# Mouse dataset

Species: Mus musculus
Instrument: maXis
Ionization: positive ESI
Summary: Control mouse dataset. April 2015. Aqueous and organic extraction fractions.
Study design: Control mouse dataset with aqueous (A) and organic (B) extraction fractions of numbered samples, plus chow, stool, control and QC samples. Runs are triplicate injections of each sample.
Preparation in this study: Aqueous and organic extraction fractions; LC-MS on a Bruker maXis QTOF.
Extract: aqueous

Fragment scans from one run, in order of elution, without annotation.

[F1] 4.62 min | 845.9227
101.0689 -> 345
129.1007 -> 303
155.0804 -> 291
200.1478 -> 212
201.0860 -> 254
201.1249 -> 204
215.1352 -> 218
229.0933 -> 212
229.1201 -> 249
229.1524 -> 205
244.1318 -> 999
258.1044 -> 200
286.1452 -> 426
287.1404 -> 228
328.1880 -> 198
339.2347 -> 277
357.1741 -> 209
371.1960 -> 313
470.2570 -> 228
567.3849 -> 296
679.8183 -> 204
700.3041 -> 197

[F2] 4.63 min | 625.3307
120.0807 -> 32
331.9545 -> 34
393.9710 -> 36
455.9873 -> 35
475.9921 -> 31
477.9873 -> 63
540.0056 -> 131
541.0089 -> 55
558.0165 -> 53
622.0281 -> 999
623.0295 -> 391

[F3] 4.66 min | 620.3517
185.1644 -> 59
229.1535 -> 169
269.9343 -> 69
289.9427 -> 64
290.9271 -> 56
291.9388 -> 51
329.9580 -> 50
331.9525 -> 118
333.9449 -> 52
351.9607 -> 89
353.9542 -> 53
373.9637 -> 53
393.9714 -> 206
413.9754 -> 158
415.9728 -> 129
455.9878 -> 220
457.9811 -> 57
475.9919 -> 202
477.9893 -> 347
540.0042 -> 999
541.0120 -> 120
558.0144 -> 335

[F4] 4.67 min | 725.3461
120.0805 -> 124
129.0981 -> 71
136.0747 -> 130
143.1158 -> 74
157.1364 -> 63
173.1288 -> 69
185.0898 -> 129
203.1025 -> 65
213.0896 -> 277
215.1401 -> 78
235.1067 -> 65
237.1175 -> 98
249.1558 -> 77
277.1574 -> 69
279.1329 -> 75
284.1236 -> 999
285.1257 -> 123
369.2108 -> 182
397.2062 -> 224
415.2013 -> 66
723.4236 -> 63
725.3550 -> 83

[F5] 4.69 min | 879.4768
214.1569 -> 331
215.1401 -> 275
233.1548 -> 443
242.1496 -> 999
310.2119 -> 342
342.2020 -> 325
355.2345 -> 390
360.1894 -> 319
371.1876 -> 586
385.2030 -> 348
406.2001 -> 529
413.2392 -> 346
456.2837 -> 548
484.2759 -> 995
602.3038 -> 300
619.3431 -> 336
647.3345 -> 964
648.3395 -> 539
760.4197 -> 473
761.4206 -> 394
861.4772 -> 286
879.4742 -> 635

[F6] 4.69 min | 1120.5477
213.0889 -> 121
223.1057 -> 112
251.1024 -> 165
270.1095 -> 108
380.1463 -> 399
381.1471 -> 112
398.1672 -> 312
480.2127 -> 79
493.2243 -> 79
497.2335 -> 295
610.3190 -> 190
611.3082 -> 101
628.3284 -> 999
629.3273 -> 426
630.3334 -> 79
741.4156 -> 161
890.3845 -> 201
891.3781 -> 118
971.4458 -> 80
989.4528 -> 175
990.4530 -> 163
1120.5494 -> 798

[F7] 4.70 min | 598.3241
110.0707 -> 283
120.0800 -> 345
129.1021 -> 473
136.0747 -> 229
143.1189 -> 246
169.0963 -> 329
173.1293 -> 278
175.1195 -> 344
183.1487 -> 457
187.1038 -> 284
200.1373 -> 268
201.1154 -> 313
211.1436 -> 428
226.1546 -> 397
246.0857 -> 281
263.1421 -> 267
300.1916 -> 252
343.1468 -> 393
383.2431 -> 320
396.1881 -> 244
400.2643 -> 999
401.2686 -> 306

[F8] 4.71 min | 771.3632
120.0805 -> 161
127.0848 -> 78
155.0810 -> 491
156.0836 -> 82
175.1186 -> 86
199.1797 -> 363
200.1839 -> 55
203.1169 -> 67
227.1752 -> 237
274.1548 -> 134
302.1497 -> 311
405.1954 -> 109
423.2338 -> 161
433.1927 -> 62
595.2741 -> 53
649.7556 -> 60
652.3033 -> 128
653.3044 -> 101
658.2793 -> 999
658.7843 -> 770
659.2819 -> 385
659.7815 -> 146

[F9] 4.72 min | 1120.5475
213.0889 -> 94
251.1013 -> 97
285.1534 -> 154
287.1385 -> 103
380.1476 -> 168
381.1558 -> 124
398.1662 -> 290
452.2156 -> 87
469.2402 -> 82
497.2325 -> 182
610.3148 -> 74
628.3278 -> 999
629.3303 -> 248
741.4104 -> 213
742.3932 -> 123
742.4290 -> 103
870.4641 -> 115
890.3949 -> 181
891.3964 -> 93
989.4588 -> 141
990.4647 -> 182
1120.5532 -> 470

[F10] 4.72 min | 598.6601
104.0535 -> 489
120.0805 -> 984
129.1017 -> 999
136.0771 -> 943
159.0888 -> 455
169.0972 -> 435
171.1114 -> 474
173.1274 -> 639
175.1161 -> 831
183.1493 -> 994
185.1275 -> 469
186.0875 -> 464
201.1183 -> 445
211.1434 -> 732
215.1359 -> 399
282.1785 -> 440
300.1938 -> 467
341.2218 -> 423
383.2441 -> 532
400.2657 -> 792
401.2666 -> 518
463.2699 -> 413

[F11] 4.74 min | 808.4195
120.0809 -> 216
157.1346 -> 396
158.0920 -> 196
175.1203 -> 422
185.1284 -> 972
185.1641 -> 335
187.1059 -> 232
201.1246 -> 246
203.1010 -> 204
213.1579 -> 240
231.0989 -> 652
242.1875 -> 200
298.2107 -> 999
299.2122 -> 228
328.1881 -> 854
330.1682 -> 316
342.2015 -> 201
361.2161 -> 531
397.2761 -> 269
457.2306 -> 224
512.2990 -> 429
570.3110 -> 229

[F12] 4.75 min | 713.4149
110.0690 -> 106
120.0788 -> 152
129.1022 -> 187
136.0728 -> 124
169.0963 -> 408
183.1146 -> 93
186.0922 -> 108
186.1253 -> 115
197.1299 -> 93
203.1398 -> 105
282.1772 -> 149
283.1380 -> 291
297.1532 -> 143
300.1924 -> 999
301.1487 -> 142
301.1924 -> 164
314.6745 -> 120
351.2043 -> 123
369.2181 -> 98
386.2393 -> 159
396.2213 -> 183
414.2309 -> 174

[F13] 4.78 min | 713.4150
120.0787 -> 689
129.1002 -> 231
130.0482 -> 222
169.0964 -> 474
173.1288 -> 195
191.1167 -> 441
202.0860 -> 220
215.1393 -> 382
219.1128 -> 769
233.1681 -> 275
249.1224 -> 344
263.1329 -> 303
277.1197 -> 370
283.1395 -> 246
300.1911 -> 999
301.1914 -> 215
348.1550 -> 573
368.2271 -> 215
372.1843 -> 227
396.2153 -> 347
424.1829 -> 205
495.2197 -> 290

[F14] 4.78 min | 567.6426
102.0510 -> 489
110.0728 -> 407
120.0812 -> 426
124.0902 -> 331
129.1013 -> 999
136.0746 -> 404
157.0566 -> 472
171.1468 -> 486
183.1091 -> 510
183.1509 -> 649
187.1462 -> 364
200.1396 -> 529
201.1225 -> 852
215.1367 -> 429
223.1133 -> 421
226.1196 -> 350
227.0930 -> 396
229.1142 -> 413
231.0927 -> 331
278.1065 -> 375
354.1346 -> 383
532.2892 -> 421

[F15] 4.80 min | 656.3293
102.0537 -> 289
110.0696 -> 214
120.0797 -> 253
127.0861 -> 229
129.1024 -> 359
146.0624 -> 353
174.0585 -> 212
183.1487 -> 233
187.1427 -> 841
201.1233 -> 255
211.1449 -> 302
214.1208 -> 221
215.1388 -> 633
226.1542 -> 261
229.1177 -> 226
231.1126 -> 271
244.1644 -> 999
245.1685 -> 191
249.1232 -> 236
374.1352 -> 199
392.1435 -> 240
493.7648 -> 232

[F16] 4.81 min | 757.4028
110.0700 -> 293
129.1021 -> 714
136.0777 -> 539
159.0881 -> 293
169.0573 -> 262
175.1169 -> 603
201.1018 -> 258
213.0888 -> 316
214.1141 -> 409
226.0834 -> 272
244.0918 -> 258
258.1429 -> 293
286.1383 -> 293
289.0849 -> 768
346.1045 -> 999
459.1850 -> 431
460.1949 -> 343
496.2659 -> 322
528.3151 -> 279
631.3893 -> 374
755.3756 -> 264
757.3962 -> 510

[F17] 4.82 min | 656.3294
120.0795 -> 353
129.1022 -> 736
136.0754 -> 212
146.0638 -> 280
169.0915 -> 198
174.0591 -> 266
183.1500 -> 385
187.1435 -> 999
188.1454 -> 195
201.1231 -> 434
211.1434 -> 433
214.1170 -> 218
215.1385 -> 997
229.1505 -> 247
231.1152 -> 201
244.1651 -> 766
251.1469 -> 196
263.1047 -> 297
300.1521 -> 222
303.0965 -> 304
493.7734 -> 264
494.2746 -> 255

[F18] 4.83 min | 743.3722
104.0526 -> 151
136.0754 -> 591
155.0796 -> 116
158.0934 -> 147
175.1167 -> 253
187.1075 -> 125
201.1226 -> 308
214.1192 -> 109
267.1130 -> 112
314.6733 -> 539
315.1725 -> 153
344.1473 -> 133
361.1824 -> 129
396.2062 -> 189
474.2652 -> 105
531.2878 -> 321
611.3136 -> 136
628.3371 -> 999
629.3416 -> 437
630.3466 -> 116
659.3486 -> 119
716.8622 -> 101

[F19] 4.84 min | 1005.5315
120.0824 -> 142
129.1028 -> 161
134.0829 -> 146
159.0876 -> 138
213.1607 -> 242
231.1333 -> 167
247.1508 -> 176
248.1207 -> 150
284.1413 -> 227
312.2305 -> 179
318.1941 -> 136
385.2012 -> 157
531.2553 -> 999
532.2667 -> 455
572.3370 -> 136
701.3649 -> 144
774.4034 -> 217
775.4115 -> 310
930.4657 -> 175
1003.1815 -> 158
1003.4874 -> 189
1005.5349 -> 409

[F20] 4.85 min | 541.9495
110.0705 -> 291
120.0799 -> 228
129.1016 -> 552
130.0842 -> 365
136.0752 -> 797
137.0798 -> 188
147.1124 -> 392
157.1301 -> 151
159.0898 -> 169
169.1347 -> 213
183.1136 -> 213
197.1024 -> 187
201.1220 -> 999
215.1376 -> 128
229.1173 -> 530
229.1569 -> 133
230.1213 -> 161
278.1519 -> 379
300.1536 -> 163
312.1336 -> 206
391.2366 -> 128
513.2725 -> 200

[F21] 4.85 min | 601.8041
110.0705 -> 527
120.0795 -> 380
129.1033 -> 539
130.0631 -> 452
136.0759 -> 383
155.0807 -> 574
159.0913 -> 639
173.0931 -> 999
183.0757 -> 787
185.1656 -> 348
201.1236 -> 785
214.1176 -> 343
229.1196 -> 460
260.1965 -> 332
273.1357 -> 477
298.1060 -> 346
327.1997 -> 421
367.1216 -> 351
413.1307 -> 586
480.2064 -> 383
526.2070 -> 327
560.3150 -> 468

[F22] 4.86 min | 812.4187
104.0495 -> 205
110.0699 -> 343
129.1020 -> 247
130.0890 -> 217
136.0762 -> 317
147.1115 -> 172
159.0883 -> 229
187.0776 -> 205
187.1067 -> 172
193.0948 -> 180
203.1011 -> 317
215.1388 -> 274
226.1177 -> 184
230.1135 -> 170
243.1348 -> 173
278.1523 -> 512
417.2027 -> 186
486.2110 -> 191
617.8145 -> 172
658.3979 -> 172
698.3611 -> 250
812.4224 -> 999

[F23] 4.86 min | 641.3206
110.0707 -> 537
120.0787 -> 999
129.1022 -> 819
130.0625 -> 463
136.0746 -> 601
147.1123 -> 631
156.0729 -> 354
159.0907 -> 510
175.0877 -> 433
185.1614 -> 719
201.1231 -> 427
211.1171 -> 377
234.1234 -> 360
244.1303 -> 419
244.1642 -> 486
256.1474 -> 365
258.1089 -> 351
263.1313 -> 362
279.0922 -> 362
279.1325 -> 693
386.2098 -> 433
561.9944 -> 362

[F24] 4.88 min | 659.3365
129.1010 -> 123
173.1283 -> 999
174.1313 -> 72
175.1178 -> 201
183.1455 -> 69
185.1247 -> 61
201.1229 -> 427
215.1377 -> 86
219.0798 -> 224
229.1201 -> 107
257.1591 -> 91
274.1867 -> 208
304.0938 -> 64
316.1492 -> 431
317.1511 -> 115
362.1006 -> 95
389.1775 -> 62
403.2291 -> 88
474.2648 -> 225
475.2654 -> 65
587.3497 -> 299
588.3503 -> 120

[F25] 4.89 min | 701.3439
110.0684 -> 613
120.0787 -> 391
129.1007 -> 979
136.0760 -> 613
173.0863 -> 344
185.1654 -> 805
200.1377 -> 513
201.1239 -> 432
213.1581 -> 551
215.1353 -> 427
226.1539 -> 427
240.1333 -> 427
243.1363 -> 386
328.1075 -> 380
355.1976 -> 350
427.1803 -> 414
465.2597 -> 365
491.2626 -> 399
520.2742 -> 999
521.2759 -> 634
662.3066 -> 391
699.3441 -> 673

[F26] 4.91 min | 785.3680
120.0776 -> 365
129.1023 -> 999
130.0643 -> 307
136.0743 -> 916
159.0930 -> 332
201.1216 -> 410
215.1359 -> 436
226.1202 -> 535
229.1174 -> 381
249.1617 -> 314
253.0982 -> 355
269.1406 -> 328
270.1249 -> 692
271.1387 -> 487
287.1513 -> 814
297.1304 -> 655
298.1147 -> 582
315.1442 -> 404
401.1730 -> 355
460.7273 -> 362
779.3637 -> 607
779.6981 -> 411

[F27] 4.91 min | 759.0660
110.0701 -> 59
129.1016 -> 72
130.0626 -> 67
159.0910 -> 196
173.1279 -> 999
174.1316 -> 113
187.0689 -> 50
201.1225 -> 536
202.1271 -> 84
204.1324 -> 125
226.1177 -> 60
243.1358 -> 68
256.0910 -> 92
272.1580 -> 104
274.1040 -> 55
288.1211 -> 53
345.1424 -> 56
385.1320 -> 74
387.1846 -> 55
542.2897 -> 53
744.4128 -> 50
744.9127 -> 61

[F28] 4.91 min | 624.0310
477.9886 -> 56
540.0057 -> 120
558.0153 -> 40
622.0289 -> 999
624.0337 -> 30

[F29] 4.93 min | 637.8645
129.1020 -> 124
136.0757 -> 173
157.1351 -> 91
171.1503 -> 118
185.1286 -> 90
185.1624 -> 111
199.1445 -> 127
199.1804 -> 725
200.1856 -> 123
201.1205 -> 124
213.1582 -> 128
227.1745 -> 999
228.1788 -> 122
229.1175 -> 87
230.1185 -> 96
233.1227 -> 92
256.1422 -> 165
284.1400 -> 136
303.1759 -> 93
326.2418 -> 367
327.2446 -> 110
387.1996 -> 101

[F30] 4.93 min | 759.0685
129.1027 -> 144
159.0905 -> 283
173.1283 -> 999
174.1324 -> 146
187.0706 -> 70
187.1434 -> 72
201.1225 -> 595
202.1255 -> 93
204.1325 -> 152
215.1391 -> 108
226.1183 -> 80
244.0884 -> 136
256.0920 -> 96
272.1572 -> 89
288.1216 -> 96
300.1569 -> 118
383.1927 -> 73
385.1322 -> 71
387.1885 -> 105
430.3058 -> 71
474.1782 -> 88
542.2855 -> 93

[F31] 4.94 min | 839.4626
120.0796 -> 972
129.1003 -> 432
186.1218 -> 390
191.1168 -> 362
201.1223 -> 999
229.1171 -> 913
242.1840 -> 434
249.1228 -> 319
258.1465 -> 367
311.1711 -> 362
312.1561 -> 344
369.1779 -> 311
385.1886 -> 349
387.1899 -> 292
410.2305 -> 331
486.2543 -> 319
493.7791 -> 697
494.2694 -> 420
567.3011 -> 311
656.3643 -> 360
741.3772 -> 412
790.4321 -> 401

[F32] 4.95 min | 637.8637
104.0520 -> 146
110.0697 -> 137
120.0796 -> 301
129.1010 -> 219
136.0755 -> 219
157.1314 -> 137
158.0923 -> 164
159.0914 -> 274
171.1485 -> 258
175.1199 -> 307
185.1651 -> 156
199.1432 -> 126
199.1800 -> 886
201.1238 -> 233
215.1420 -> 126
225.0981 -> 136
227.1753 -> 999
228.1740 -> 197
284.1372 -> 254
326.1421 -> 130
326.2407 -> 406
344.1789 -> 127

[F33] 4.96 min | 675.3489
120.0809 -> 842
129.1030 -> 422
136.0740 -> 568
155.0804 -> 640
169.1328 -> 864
177.1006 -> 409
187.1051 -> 546
187.1449 -> 792
197.1283 -> 922
199.1821 -> 632
213.0896 -> 430
214.0877 -> 450
215.1378 -> 458
235.1065 -> 477
244.1293 -> 409
302.1492 -> 538
310.2140 -> 502
312.1558 -> 654
313.1531 -> 414
451.1962 -> 999
459.2212 -> 616
604.2404 -> 458

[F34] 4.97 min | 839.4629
102.0521 -> 391
120.0792 -> 999
129.1044 -> 329
130.0894 -> 304
155.1172 -> 281
159.0870 -> 470
201.1239 -> 549
221.1295 -> 342
226.1212 -> 353
229.1180 -> 623
231.0989 -> 299
242.1864 -> 322
243.1317 -> 259
258.1485 -> 340
288.1301 -> 428
330.1726 -> 304
373.2300 -> 261
387.1973 -> 315
493.7876 -> 342
613.3210 -> 299
790.4287 -> 281
837.4312 -> 290

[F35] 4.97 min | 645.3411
110.0695 -> 869
120.0807 -> 999
129.1007 -> 917
155.0851 -> 503
155.1171 -> 526
159.0872 -> 824
175.1169 -> 349
183.1467 -> 384
187.1124 -> 381
197.1283 -> 399
201.1200 -> 391
203.1379 -> 545
204.0885 -> 344
210.1648 -> 336
226.1190 -> 458
229.1115 -> 473
269.1644 -> 389
357.2147 -> 556
367.1360 -> 466
440.2633 -> 404
520.2739 -> 354
537.3103 -> 583

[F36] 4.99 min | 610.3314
110.0698 -> 796
129.1029 -> 999
131.0824 -> 755
136.0751 -> 311
147.1157 -> 410
157.1337 -> 775
173.1287 -> 522
175.1231 -> 320
199.1829 -> 363
201.1233 -> 494
215.1366 -> 322
223.1548 -> 310
226.1183 -> 397
240.1337 -> 296
244.1335 -> 347
251.1480 -> 505
272.1607 -> 296
355.1601 -> 296
360.1063 -> 278
368.1226 -> 365
572.8260 -> 267
582.2513 -> 267

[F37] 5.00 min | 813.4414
110.0721 -> 241
120.0802 -> 479
129.0987 -> 188
136.0738 -> 268
145.0981 -> 205
159.0742 -> 250
173.0927 -> 202
173.1283 -> 196
185.1631 -> 999
201.1245 -> 251
213.0806 -> 203
213.1578 -> 642
215.1410 -> 217
260.1964 -> 185
272.1617 -> 267
314.2080 -> 251
385.2435 -> 196
584.2982 -> 217
623.3045 -> 210
677.3195 -> 187
708.8371 -> 274
813.4514 -> 306

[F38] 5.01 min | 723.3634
120.0811 -> 759
129.1020 -> 749
136.0740 -> 540
171.1130 -> 999
175.1196 -> 409
185.1687 -> 406
187.1055 -> 614
201.1216 -> 543
205.1178 -> 757
215.1406 -> 427
217.1330 -> 435
229.1509 -> 556
256.1291 -> 783
284.1946 -> 904
285.2031 -> 456
326.1826 -> 419
383.2628 -> 403
400.2268 -> 474
449.1793 -> 395
502.1914 -> 540
611.3719 -> 461
706.3024 -> 722

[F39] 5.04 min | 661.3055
110.0715 -> 313
119.0494 -> 148
120.0806 -> 217
129.1022 -> 393
136.0751 -> 999
143.1178 -> 310
147.0411 -> 143
159.0917 -> 968
197.1284 -> 199
201.1215 -> 301
215.1368 -> 183
239.1155 -> 280
243.1093 -> 198
246.1354 -> 165
257.1222 -> 302
273.1335 -> 165
281.1228 -> 177
367.1623 -> 150
411.2253 -> 186
456.2571 -> 144
466.7398 -> 157
548.2811 -> 185

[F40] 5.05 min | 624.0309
477.9886 -> 45
540.0047 -> 122
558.0153 -> 47
622.0284 -> 999

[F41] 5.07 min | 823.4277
120.0782 -> 221
136.0772 -> 207
155.0795 -> 225
181.0947 -> 608
197.0920 -> 194
199.1059 -> 215
214.1183 -> 405
280.1645 -> 789
281.1727 -> 224
295.1376 -> 220
298.1742 -> 400
394.2062 -> 919
395.2108 -> 342
412.2148 -> 341
476.2482 -> 211
486.2525 -> 254
493.2777 -> 999
494.2691 -> 283
511.2904 -> 603
610.3218 -> 603
658.3464 -> 343
823.4312 -> 389

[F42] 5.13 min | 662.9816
110.0712 -> 672
119.0813 -> 642
120.0790 -> 448
129.0990 -> 491
130.0661 -> 426
136.0758 -> 999
159.0902 -> 515
171.1114 -> 433
195.0768 -> 411
211.1416 -> 305
230.1134 -> 679
243.1079 -> 445
257.1374 -> 345
281.1223 -> 430
296.1239 -> 604
314.1289 -> 321
431.2391 -> 374
443.1733 -> 321
451.2232 -> 313
544.2338 -> 381
572.2180 -> 349
622.0195 -> 568

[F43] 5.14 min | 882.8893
158.0455 -> 212
173.1288 -> 122
231.0624 -> 301
244.0935 -> 136
250.1184 -> 204
273.0707 -> 157
388.0991 -> 771
438.1771 -> 245
473.1843 -> 292
474.1921 -> 132
501.1794 -> 807
502.1866 -> 351
572.2162 -> 999
573.2256 -> 329
582.2410 -> 212
643.2535 -> 747
644.2563 -> 219
696.2834 -> 186
697.2744 -> 147
756.3365 -> 359
811.3074 -> 252
855.4202 -> 125

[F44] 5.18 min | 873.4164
129.1022 -> 136
158.0436 -> 149
169.1356 -> 106
215.1382 -> 340
216.0985 -> 153
229.1229 -> 117
231.0583 -> 111
231.1680 -> 139
388.1001 -> 400
456.1794 -> 126
473.1898 -> 157
501.1801 -> 683
502.1876 -> 155
503.1916 -> 129
538.2824 -> 108
554.2197 -> 125
558.2263 -> 118
572.2197 -> 999
573.2209 -> 297
643.2517 -> 497
644.2505 -> 230
850.4017 -> 108

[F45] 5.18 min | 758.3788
101.0690 -> 454
104.0553 -> 319
110.0702 -> 342
112.0856 -> 321
129.1022 -> 379
141.1044 -> 319
147.1159 -> 324
159.0891 -> 439
173.1298 -> 658
185.0846 -> 390
187.1385 -> 321
199.1831 -> 353
201.1218 -> 789
226.1178 -> 324
228.1359 -> 356
284.2011 -> 321
360.1209 -> 399
362.1022 -> 385
375.2329 -> 583
425.1961 -> 382
554.2422 -> 347
758.3840 -> 999

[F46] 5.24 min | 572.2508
110.0743 -> 158
119.0494 -> 168
129.0983 -> 195
136.0767 -> 175
159.0929 -> 168
183.1110 -> 148
197.1268 -> 181
261.1568 -> 156
516.1796 -> 246
517.1846 -> 154
519.1893 -> 162
534.1943 -> 311
535.1973 -> 217
536.2350 -> 352
552.2025 -> 505
553.2151 -> 309
554.2425 -> 999
555.2359 -> 594
556.2331 -> 176
557.2025 -> 148
563.2183 -> 220
570.2487 -> 170

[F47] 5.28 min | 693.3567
120.0820 -> 414
129.1025 -> 371
132.1022 -> 239
159.0900 -> 433
175.0853 -> 398
176.0922 -> 215
185.1660 -> 159
187.0850 -> 171
187.1435 -> 169
201.1223 -> 186
217.0996 -> 260
229.1181 -> 234
229.1482 -> 170
306.1605 -> 467
307.1625 -> 316
316.1301 -> 271
334.1541 -> 999
335.1550 -> 400
346.1396 -> 271
463.1982 -> 817
464.2007 -> 464
562.2610 -> 173

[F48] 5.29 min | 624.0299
477.9881 -> 57
540.0046 -> 125
558.0165 -> 40
622.0297 -> 999

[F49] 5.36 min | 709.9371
120.0803 -> 814
129.1015 -> 549
155.0813 -> 250
157.1335 -> 209
159.0923 -> 343
173.1260 -> 209
183.1478 -> 222
185.1616 -> 272
186.1251 -> 233
209.0915 -> 200
212.1027 -> 282
214.1174 -> 999
215.1362 -> 216
229.1508 -> 226
244.1637 -> 549
260.1042 -> 282
299.2034 -> 320
325.1835 -> 303
453.2383 -> 279
546.8405 -> 571
547.8470 -> 198
623.3520 -> 259

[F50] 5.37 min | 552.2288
120.0809 -> 53
129.1015 -> 76
158.1335 -> 52
159.0949 -> 52
167.0887 -> 66
173.1300 -> 48
187.0870 -> 53
201.1210 -> 88
215.1422 -> 60
223.1063 -> 49
258.1447 -> 52
270.1114 -> 56
279.1771 -> 63
407.2268 -> 55
423.2286 -> 47
433.1808 -> 65
518.2327 -> 53
534.2115 -> 153
535.2186 -> 61
536.2364 -> 116
544.2280 -> 53
552.2314 -> 999

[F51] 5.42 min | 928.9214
102.0538 -> 406
104.0545 -> 335
129.1008 -> 257
130.0637 -> 660
136.0749 -> 245
159.0908 -> 999
244.0894 -> 283
260.1446 -> 434
262.1129 -> 280
295.1095 -> 251
316.1272 -> 410
369.1704 -> 282
515.2422 -> 276
551.7397 -> 283
622.3674 -> 263
629.2865 -> 265
737.3904 -> 297
769.3470 -> 271
770.3464 -> 282
786.9093 -> 273
787.3511 -> 299
850.5018 -> 314

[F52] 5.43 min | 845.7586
120.0792 -> 518
129.1015 -> 999
136.0747 -> 408
149.0750 -> 368
159.0905 -> 481
186.1262 -> 349
187.1442 -> 671
203.0618 -> 311
215.1387 -> 444
217.1351 -> 470
242.1505 -> 379
245.1300 -> 629
260.1042 -> 881
300.1167 -> 321
373.1880 -> 474
401.1676 -> 374
485.3063 -> 839
486.3095 -> 395
732.9499 -> 378
750.3969 -> 814
750.8907 -> 483
751.4053 -> 426

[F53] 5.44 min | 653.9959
110.0700 -> 633
120.0807 -> 621
129.1026 -> 997
136.0746 -> 859
159.0913 -> 697
159.1130 -> 420
167.0925 -> 484
173.0954 -> 513
175.1171 -> 999
187.1428 -> 780
195.0874 -> 439
215.1374 -> 545
229.1197 -> 461
240.1358 -> 484
258.1502 -> 437
260.1046 -> 552
284.1241 -> 604
302.1312 -> 439
358.1527 -> 486
373.2600 -> 759
488.2840 -> 825
601.3636 -> 746

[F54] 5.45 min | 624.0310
477.9897 -> 46
540.0061 -> 108
558.0157 -> 38
622.0292 -> 999

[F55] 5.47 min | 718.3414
110.0717 -> 799
120.0797 -> 736
129.1008 -> 785
150.0552 -> 760
159.0913 -> 453
175.1185 -> 354
201.1225 -> 999
211.1076 -> 395
217.1370 -> 664
226.0831 -> 395
227.1726 -> 401
228.1363 -> 362
229.1144 -> 777
230.1208 -> 491
244.0911 -> 612
245.1269 -> 500
261.0921 -> 513
377.1833 -> 387
440.2156 -> 508
474.2300 -> 439
505.2561 -> 351
589.2692 -> 478

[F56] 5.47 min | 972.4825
120.0819 -> 242
159.0890 -> 222
197.1334 -> 195
231.0640 -> 189
273.0710 -> 193
327.2046 -> 261
388.1017 -> 283
389.1049 -> 283
473.1817 -> 277
474.1947 -> 251
501.1812 -> 688
502.1878 -> 337
572.2184 -> 999
573.2226 -> 278
574.2245 -> 196
643.2516 -> 843
644.2529 -> 325
645.2590 -> 195
756.3286 -> 275
757.3574 -> 233
855.4113 -> 221
856.4147 -> 209

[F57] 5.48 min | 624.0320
455.9882 -> 30
475.9944 -> 30
477.9883 -> 66
540.0049 -> 128
558.0149 -> 34
622.0287 -> 999

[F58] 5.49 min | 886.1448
104.0507 -> 302
110.0694 -> 322
120.0813 -> 447
129.1023 -> 505
136.0755 -> 467
159.0909 -> 999
166.0536 -> 266
173.1308 -> 318
175.1202 -> 350
260.1044 -> 304
331.1200 -> 276
345.1717 -> 294
443.1472 -> 268
494.2719 -> 445
522.2117 -> 357
531.2369 -> 403
558.2524 -> 274
577.2383 -> 296
596.2554 -> 268
722.3698 -> 282
745.3585 -> 270
815.8802 -> 274

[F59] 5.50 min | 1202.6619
120.0774 -> 257
136.0750 -> 306
175.1186 -> 244
199.1092 -> 234
260.1040 -> 247
266.1552 -> 247
318.1807 -> 446
429.2721 -> 999
528.2601 -> 309
532.2703 -> 329
545.2646 -> 249
546.2932 -> 297
661.3353 -> 306
675.3459 -> 439
774.4000 -> 924
775.3983 -> 306
788.3973 -> 232
903.2338 -> 234
1133.2051 -> 234
1142.8293 -> 316
1142.9124 -> 284
1202.6696 -> 520

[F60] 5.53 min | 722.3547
102.0506 -> 250
104.0509 -> 247
110.0700 -> 394
120.0791 -> 999
129.1008 -> 879
136.0755 -> 668
143.1190 -> 203
147.1153 -> 203
159.0952 -> 277
159.1143 -> 355
160.1188 -> 196
173.1297 -> 326
186.0893 -> 211
187.1064 -> 212
197.1234 -> 194
201.1218 -> 463
211.1451 -> 234
227.0980 -> 256
240.1322 -> 295
302.1358 -> 218
358.2019 -> 198
626.2906 -> 236
